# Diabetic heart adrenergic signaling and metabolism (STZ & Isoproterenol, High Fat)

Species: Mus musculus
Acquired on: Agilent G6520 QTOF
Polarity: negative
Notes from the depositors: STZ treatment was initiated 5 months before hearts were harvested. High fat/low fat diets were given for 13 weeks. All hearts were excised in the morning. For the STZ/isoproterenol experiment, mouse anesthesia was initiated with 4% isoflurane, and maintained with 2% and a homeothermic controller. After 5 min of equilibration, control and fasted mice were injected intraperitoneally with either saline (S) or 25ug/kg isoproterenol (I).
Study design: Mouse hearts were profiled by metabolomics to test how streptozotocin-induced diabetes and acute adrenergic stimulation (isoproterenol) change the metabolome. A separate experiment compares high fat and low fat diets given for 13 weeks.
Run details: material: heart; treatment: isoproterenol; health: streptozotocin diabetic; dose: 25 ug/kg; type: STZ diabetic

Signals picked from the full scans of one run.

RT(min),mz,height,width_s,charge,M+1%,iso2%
0.14,870.558,3.3e3,35,-,-,-
0.14,256.225,1.1e3,7,-,-,-
0.14,806.549,8.3e2,7,-,-,-
0.23,889.545,8.8e2,54,-,-,-
0.31,289.045,8.1e2,23,-,-,-
0.34,834.550,8.0e2,27,-,-,-
0.42,208.058,8.2e2,30,-,-,-
0.47,325.017,8.9e2,23,-,-,-
0.49,774.519,9.1e2,17,-,-,-
0.51,750.512,8.1e2,81,-,-,-
0.54,285.083,1.0e3,12,-,-,-
0.56,208.062,9.0e2,12,-,-,-
0.56,677.462,8.5e2,7,-,-,-
0.59,465.116,8.4e2,13,-,-,-
0.64,818.553,8.2e2,11,-,-,-
0.66,289.043,8.5e2,6,-,-,-
0.71,232.989,9.7e2,15,-,-,-
0.74,846.564,1.0e3,19,-,-,-
0.76,141.005,8.8e2,6,-,-,-
0.77,874.517,8.8e2,13,-,-,-
0.81,233.034,9.5e2,12,-,-,-
0.81,776.527,8.0e2,55,-,-,-
0.84,120.033,8.1e2,9,-,-,-
0.91,874.503,9.2e2,12,1,56,-
0.94,208.059,9.5e2,18,-,-,-
0.97,247.034,1.2e3,15,-,-,-
0.97,465.109,1.1e3,29,-,-,-
0.99,271.087,9.3e2,18,-,-,-
1.00,232.911,8.7e2,25,-,-,-
1.04,233.028,9.8e2,19,-,-,-
1.12,232.992,8.4e2,18,-,-,-
1.20,958.205,8.0e2,6,-,-,-
1.22,704.463,9.7e2,7,-,-,-
1.22,870.566,9.5e2,28,-,-,-
1.22,817.564,8.5e2,6,-,-,-
1.24,874.501,8.8e2,17,1,54,-
1.24,232.990,8.3e2,24,-,-,-
1.25,208.060,9.2e2,42,-,-,-
1.27,465.108,1.2e3,15,-,-,-
1.27,289.047,9.1e2,11,-,-,-
